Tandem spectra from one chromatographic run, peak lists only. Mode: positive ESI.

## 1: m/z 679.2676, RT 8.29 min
365.1446 1000; 581.2584 610; 637.3212 484; 337.1124 433; 366.1481 227; 582.2607 169; 393.0966 139; 638.3247 137;
525.1916 128; 338.1146 103; 337.0338 96; 677.4969 65; 676.4817 62; 677.4675 59; 675.4834 42

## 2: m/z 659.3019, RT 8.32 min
659.3029 1000; 657.4671 747; 656.4745 74; 583.2671 67; 656.4385 54; 337.1161 52; 657.3118 50; 655.4908 47

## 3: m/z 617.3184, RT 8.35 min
617.3190 1000; 540.0193 668; 615.4387 263; 558.0258 254; 315.1034 242; 477.9993 193; 317.1788 192; 269.1421 170;
393.9798 153; 614.4411 153; 456.0014 131; 389.1806 130; 561.2573 127; 259.0380 127; 415.9832 113; 476.0027 100;
613.9357 83; 179.0729 83; 331.9643 70; 413.9878 68; 333.9584 65; 395.9726 60

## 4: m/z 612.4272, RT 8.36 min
612.4276 1000; 317.1787 60; 283.2725 50; 609.4188 39; 315.0991 35; 609.3508 31; 610.4135 29; 609.9224 27;
411.3730 19; 610.3705 17; 269.1432 15; 149.1357 15; 609.8569 14; 259.0351 13; 337.1107 13; 389.1810 13

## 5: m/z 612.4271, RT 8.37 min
612.4265 1000; 317.1782 68; 315.1029 43; 609.3367 31; 609.4344 30; 180.9931 29; 610.3378 27; 283.2684 23;
561.2553 23; 609.9193 19; 269.1446 18; 610.4197 17; 563.3850 16; 259.0449 14; 389.1777 14; 543.2488 13;
149.0962 13; 331.2238 12

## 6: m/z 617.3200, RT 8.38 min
617.3187 1000; 540.0192 466; 315.1039 257; 269.1415 199; 615.4399 185; 614.4428 161; 317.1788 151; 558.0284 151;
477.9991 150; 259.0426 132; 389.1795 131; 561.2560 111; 179.0725 104; 455.9983 101; 275.0360 89; 393.9769 85;
476.0030 85; 331.0972 74; 543.2483 69; 413.9852 64; 613.9316 63; 333.1136 60

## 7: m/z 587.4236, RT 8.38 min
587.4246 1000; 585.4423 207; 411.3709 43; 584.4319 34; 397.2311 33; 117.0939 24; 291.1632 21

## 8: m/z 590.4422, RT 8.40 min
587.4247 1000; 588.4283 463; 411.3714 199; 117.0911 157; 175.1340 101; 379.2180 85; 590.4446 83; 99.0816 66;
397.2313 50; 533.2696 46; 337.1098 45; 87.0447 44; 180.9924 42

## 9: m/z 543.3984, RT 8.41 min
543.3984 1000; 541.4193 140; 541.3568 33; 251.0623 28

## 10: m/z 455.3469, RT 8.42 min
455.3460 1000; 437.3467 92; 453.3452 85; 123.1200 42; 149.0646 39; 407.3421 32; 81.0706 29; 438.3361 27;
121.0998 25

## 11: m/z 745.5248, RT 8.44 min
745.5229 1000; 743.5092 25; 743.4600 18; 429.3760 17; 742.4958 13; 742.4459 12; 669.3989 11

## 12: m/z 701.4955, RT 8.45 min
701.4960 1000; 698.4870 19; 699.4836 18; 310.2921 7; 311.2903 6

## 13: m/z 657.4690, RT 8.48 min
657.4681 1000; 655.4595 14; 655.4197 13; 654.4492 11; 310.2902 9; 311.2898 8; 339.1161 8; 309.2823 7

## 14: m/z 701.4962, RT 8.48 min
701.4954 1000; 699.4924 47; 698.4667 31; 365.1474 30; 698.5100 25; 401.2509 21; 175.1326 17

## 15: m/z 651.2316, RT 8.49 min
337.1114 1000; 338.1157 207; 309.2839 109

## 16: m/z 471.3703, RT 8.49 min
471.3762 1000; 368.3595 167; 307.1186 144; 469.3578 140; 469.4509 51; 109.1036 48

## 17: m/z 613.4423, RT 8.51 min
613.4406 1000; 611.4174 225; 611.9197 132; 317.1779 70; 427.3623 11; 610.4308 11; 319.1944 11; 537.3160 11;
317.1370 10; 337.1131 9

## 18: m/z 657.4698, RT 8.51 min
657.4665 1000; 655.4549 50; 337.1155 30; 339.1214 25; 317.1726 23

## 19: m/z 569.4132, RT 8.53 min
569.4137 1000; 368.3603 161; 311.3001 60; 369.3591 40; 102.0923 27; 123.1191 26; 567.3982 21; 84.0793 14;
566.4307 13; 394.3753 12

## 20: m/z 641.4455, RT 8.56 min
641.4476 1000; 175.1376 25; 305.1643 25; 638.4369 24; 639.4370 22; 638.9138 21; 505.3453 20; 639.3901 18;
151.1159 15; 337.1079 14

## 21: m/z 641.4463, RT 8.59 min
641.4476 1000; 305.1647 34; 639.4228 23; 325.2097 13; 638.4248 13; 175.1324 10; 447.3004 10; 563.3796 10;
505.3505 9; 117.0939 9; 389.2575 9; 472.2646 8; 255.1635 8

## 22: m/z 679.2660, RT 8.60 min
365.1432 1000; 337.1121 557; 366.1486 254; 338.1183 112; 677.4651 46

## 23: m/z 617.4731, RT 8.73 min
617.4717 1000; 540.0142 613; 477.9974 291; 558.0283 232; 317.1788 190; 615.4341 175; 476.0032 152; 415.9796 120;
393.9805 109; 455.9941 88; 413.9863 62; 614.4529 46; 289.9503 40; 457.9896 38; 331.9609 38; 157.1281 36;
478.9806 35; 353.9622 32; 333.9521 31; 292.9268 29; 318.1831 26; 291.9440 25

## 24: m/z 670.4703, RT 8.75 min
670.4680 1000; 667.5308 71; 667.4025 47; 667.4420 45; 668.5327 41; 668.4651 21; 667.8867 20; 505.3419 19;
668.4242 17; 667.9670 15

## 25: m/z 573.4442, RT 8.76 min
573.4437 1000; 571.4305 56; 570.3848 42; 570.4493 34; 261.1161 32; 365.1446 26

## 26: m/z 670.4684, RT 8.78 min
670.4680 1000; 667.5258 35; 667.4177 33; 117.0939 19; 667.4733 16; 668.5169 16; 668.4459 13; 505.3477 11;
389.2597 9; 233.1798 7

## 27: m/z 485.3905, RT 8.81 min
485.3915 1000; 483.3696 54

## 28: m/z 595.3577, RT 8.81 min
595.3581 1000; 593.3454 280; 539.2974 128; 593.4088 120; 261.1350 63; 537.2700 46; 111.0859 45

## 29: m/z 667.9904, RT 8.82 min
665.4846 1000; 664.4904 671; 117.0915 639; 447.3024 393; 175.1331 386; 389.2588 383; 665.4283 332; 563.3960 310;
331.2138 281; 186.1314 278; 505.3362 275; 666.4406 259; 407.2219 256; 621.4415 256

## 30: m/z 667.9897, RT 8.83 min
665.5057 1000; 117.0936 517; 664.4841 380; 505.3513 368; 665.4525 358; 621.4321 321; 389.2540 294; 157.1055 282;
407.2221 250; 666.4424 223; 175.1394 213; 233.1775 203; 447.2988 198

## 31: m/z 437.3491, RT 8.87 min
437.3493 1000; 419.3415 24; 121.0996 13; 173.1348 12; 231.1440 12; 149.1354 11

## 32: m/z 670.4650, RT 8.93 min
670.4659 1000; 667.4203 94; 668.4825 56; 667.5435 50; 668.9564 49; 215.0226 48; 667.4991 47; 169.0180 40;
667.0896 35; 668.3890 35; 197.0107 34; 198.0096 30; 407.2112 28; 233.1824 27

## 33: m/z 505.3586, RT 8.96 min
505.3580 1000; 503.3003 72; 503.3729 44

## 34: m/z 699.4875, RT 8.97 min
699.4870 1000; 175.1361 23; 117.0924 18; 401.2331 15; 697.9739 15; 505.3397 14; 447.3012 13; 697.4847 12;
349.1778 12; 697.4094 11; 696.4698 8; 389.2591 8; 331.2127 8; 186.1284 7

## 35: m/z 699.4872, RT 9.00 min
699.4871 1000; 697.4792 20; 447.3008 14; 117.0923 13; 505.3438 12; 401.2312 11; 389.2641 11; 679.4651 10;
313.2021 9; 337.1160 9; 459.3259 8; 697.4163 8; 175.1314 8; 349.1917 7; 622.4362 7; 233.1748 7;
697.9856 6; 563.3866 6; 157.1227 6; 186.1248 6; 133.0865 6; 696.4734 5

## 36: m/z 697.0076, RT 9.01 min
693.4728 1000; 505.3444 890; 447.2998 764; 389.2548 674; 695.4651 528; 563.3883 492; 117.0922 488; 694.4688 472;
621.4416 428; 679.4867 415; 186.1266 372; 401.2374 362; 175.1351 349; 337.1089 332; 313.2020 316; 157.1018 312;
143.1084 252

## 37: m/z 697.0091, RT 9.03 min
693.4714 1000; 694.4626 568; 695.4796 466; 389.2617 257; 621.4293 243; 505.3413 242; 117.0944 206; 157.1117 177;
175.1352 177; 679.4643 174; 506.3495 161; 313.2006 150; 563.3746 147; 447.2973 141; 437.2140 123; 81.0699 121;
401.3570 110; 603.4189 109; 429.2928 107

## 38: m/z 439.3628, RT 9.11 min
439.3646 1000; 135.1180 71; 175.1529 61; 437.3478 58; 123.1150 54; 137.1324 52; 301.2239 51; 233.1580 49;
149.0997 48; 163.1163 46; 109.1020 44; 205.1916 43; 189.1655 40; 107.0857 39; 287.2354 38; 133.1059 37;
149.1357 35; 151.1115 35; 137.0992 35; 205.1592 34

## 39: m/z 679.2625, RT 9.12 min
365.1420 1000; 337.1098 482; 381.3905 330; 645.6375 321; 366.1451 235; 646.6409 110; 338.1147 95; 677.4573 81;
382.3932 54; 364.3656 52

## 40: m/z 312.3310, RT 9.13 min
312.3304 1000; 149.0623 268; 105.0358 70; 102.0937 40; 88.0765 36

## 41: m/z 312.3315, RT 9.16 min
312.3309 1000; 149.0612 734; 105.0337 203; 88.0768 68; 116.1092 57; 130.1241 45; 102.0905 44

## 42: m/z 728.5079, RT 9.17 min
728.5087 1000; 725.5065 122; 726.1769 87; 725.8409 85; 726.5136 34; 724.9733 25; 117.0937 22; 389.2555 17;
505.3387 15; 621.4189 13; 175.1357 13; 726.8456 12; 563.3873 12; 725.9874 10; 725.6157 10; 725.4028 10;
447.3002 7; 619.4119 7; 331.2159 7

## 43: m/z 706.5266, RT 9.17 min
365.1415 1000; 117.0920 619; 175.1365 347; 108.0856 296; 703.5305 218; 157.1251 207; 366.1423 206; 703.4771 182;
99.0816 157; 115.0768 146; 137.1098 146; 702.9675 144; 233.1823 143; 87.0446 119; 367.2741 90; 704.5450 88;
79.0657 77; 291.2178 70; 703.6367 70; 651.3452 67; 337.1086 54; 704.4789 52

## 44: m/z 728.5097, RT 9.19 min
728.5088 1000; 725.8396 77; 725.5048 72; 726.1802 52; 726.5101 23; 389.2528 20; 175.1344 19; 563.3840 18;
505.3390 17; 724.9774 15; 621.4285 15; 117.0915 14; 447.3024 13; 726.8485 10; 622.4333 9; 157.1060 7;
679.4610 7; 233.1776 7; 725.6476 7; 186.1291 7; 99.0824 7; 157.1285 7

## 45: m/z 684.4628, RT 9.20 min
684.4642 1000; 381.3894 361; 645.6374 343; 646.6426 200; 366.1456 163; 680.9536 155; 382.3957 152; 365.1429 130;
337.1098 118; 681.4470 117; 367.1419 96; 338.1169 83; 364.3613 78; 115.0773 67; 681.9679 59; 133.0847 49;
339.1100 48; 294.9962 44; 445.2778 44

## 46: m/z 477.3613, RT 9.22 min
477.3622 1000; 251.0487 108; 307.1120 83; 363.1777 48; 337.1031 35

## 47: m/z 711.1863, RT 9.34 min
365.1424 1000; 366.1473 652; 709.4250 646; 175.1337 473; 707.5056 312; 108.0859 310; 447.3054 295; 337.1081 256;
115.0756 230; 505.3424 229; 117.0925 205; 137.1039 170; 195.1493 149; 313.2021 148; 157.1089 145; 679.4808 142;
389.2625 134; 708.5205 128; 99.0829 117; 563.3827 116; 690.9749 114

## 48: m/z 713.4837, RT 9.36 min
713.4844 1000; 711.4355 157; 108.0872 157; 115.0769 101; 389.2559 87; 117.0910 85; 447.2986 84; 337.1098 77;
621.4328 77; 137.1091 74; 505.3452 69; 175.1361 68; 157.1075 68; 233.1794 64; 563.3859 62; 445.2834 55;
711.5546 55; 409.2773 55; 331.2095 54; 503.3255 53; 679.4520 45; 371.2425 42

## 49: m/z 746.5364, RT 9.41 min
505.3403 1000; 447.3005 898; 389.2554 752; 563.3841 751; 175.1351 688; 117.0927 685; 621.4271 671; 679.4681 557;
737.5167 462; 186.1271 390; 331.2137 371; 448.3029 313; 506.3439 310; 157.1055 309; 313.2021 291; 233.1784 271;
564.3873 270; 115.0763 242; 622.4284 225; 738.5228 177; 390.2659 175; 503.3234 167

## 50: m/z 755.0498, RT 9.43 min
117.0940 1000; 447.3009 913; 186.1265 854; 563.3898 704; 175.1343 548; 505.3501 543; 679.4700 485; 389.2581 483;
621.4316 466; 157.1061 403; 448.3076 388; 752.5222 352; 753.4912 347; 331.2051 342; 233.1774 318; 564.3930 318;
751.5175 308; 215.1485 294; 387.2401 284; 619.4069 265; 390.2614 262; 737.5182 238

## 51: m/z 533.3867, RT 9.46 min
533.3905 1000; 531.3962 338; 307.1196 23; 282.2872 22

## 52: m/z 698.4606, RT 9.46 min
698.4598 1000; 511.4026 73; 262.2555 70; 675.9702 54; 696.5557 53; 675.4540 47; 101.0591 45; 227.1320 42;
384.3331 41; 401.3647 38; 695.5350 38; 415.2356 37; 397.2262 35; 157.1214 35

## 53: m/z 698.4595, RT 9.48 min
698.4585 1000; 675.4581 105; 675.9540 77; 87.0458 55; 384.3316 45; 337.1119 39; 401.3723 38; 189.1149 36

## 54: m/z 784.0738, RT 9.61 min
679.4738 1000; 389.2566 852; 621.4199 843; 563.3832 758; 186.1265 698; 447.2964 683; 175.1373 671; 737.5123 641;
505.3404 598; 725.8358 562; 157.1042 511; 117.0917 504; 233.1795 462; 622.4370 435; 503.3280 411; 726.1695 369;
725.5108 356; 331.2094 341; 115.0756 299; 619.4094 296; 698.4490 284; 561.3732 278

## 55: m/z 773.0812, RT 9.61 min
447.2985 1000; 117.0917 889; 505.3417 862; 563.3838 772; 621.4290 748; 389.2555 719; 679.4709 630; 175.1347 543;
115.0760 413; 186.1274 396; 737.5130 374; 313.2030 366; 331.2131 365; 233.1792 323; 157.1066 299; 157.1236 271;
564.3853 249; 680.4755 227; 506.3430 205; 503.3218 195; 387.2426 194; 445.2796 187

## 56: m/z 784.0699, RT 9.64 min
621.4269 1000; 447.2976 890; 679.4623 750; 563.3837 705; 505.3474 571; 175.1382 565; 117.0908 555; 737.5115 468;
622.4360 416; 157.1079 403; 186.1253 403; 564.3923 383; 233.1750 360; 725.8429 341; 115.0752 328; 313.1999 328;
215.1453 318; 561.3608 315; 273.1672 308; 273.1906 299; 389.2494 286; 337.1093 282

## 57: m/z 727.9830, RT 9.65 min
727.9825 1000; 725.5044 460; 725.8397 451; 726.1755 258; 117.0918 169; 108.0856 148; 233.1770 104; 175.1339 98;
704.9769 93; 115.0767 83; 447.2984 76; 137.1039 61; 157.1215 60; 705.4796 55; 505.3326 51; 186.1226 50

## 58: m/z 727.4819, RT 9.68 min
727.4805 1000; 725.8385 420; 725.5036 318; 117.0930 180; 108.0863 141; 195.1480 77; 115.0741 73; 233.1812 72;
563.3790 71; 99.0797 69; 166.1284 68; 679.4719 58; 157.1230 56; 215.1470 53

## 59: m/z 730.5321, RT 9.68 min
727.4828 1000; 727.9809 658; 728.4883 352; 563.3873 130; 728.9955 115; 117.0933 85; 704.4833 76; 704.9780 75;
137.1053 69; 447.3066 64; 108.0872 58; 175.1378 54; 680.4637 48

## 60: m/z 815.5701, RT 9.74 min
815.5698 1000; 447.3013 21; 117.0936 17; 505.3413 15; 634.5778 15; 175.1333 14; 186.1231 14; 506.3389 14;
563.3704 14; 652.6012 13

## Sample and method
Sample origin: Homo sapiens
Instrument: maXis
Preparation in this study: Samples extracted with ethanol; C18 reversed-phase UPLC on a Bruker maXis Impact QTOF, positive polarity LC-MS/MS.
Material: skin swab
Clinical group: healthy late preterm infant
Method: C18 RP-UPLC maXis Impact positive mode
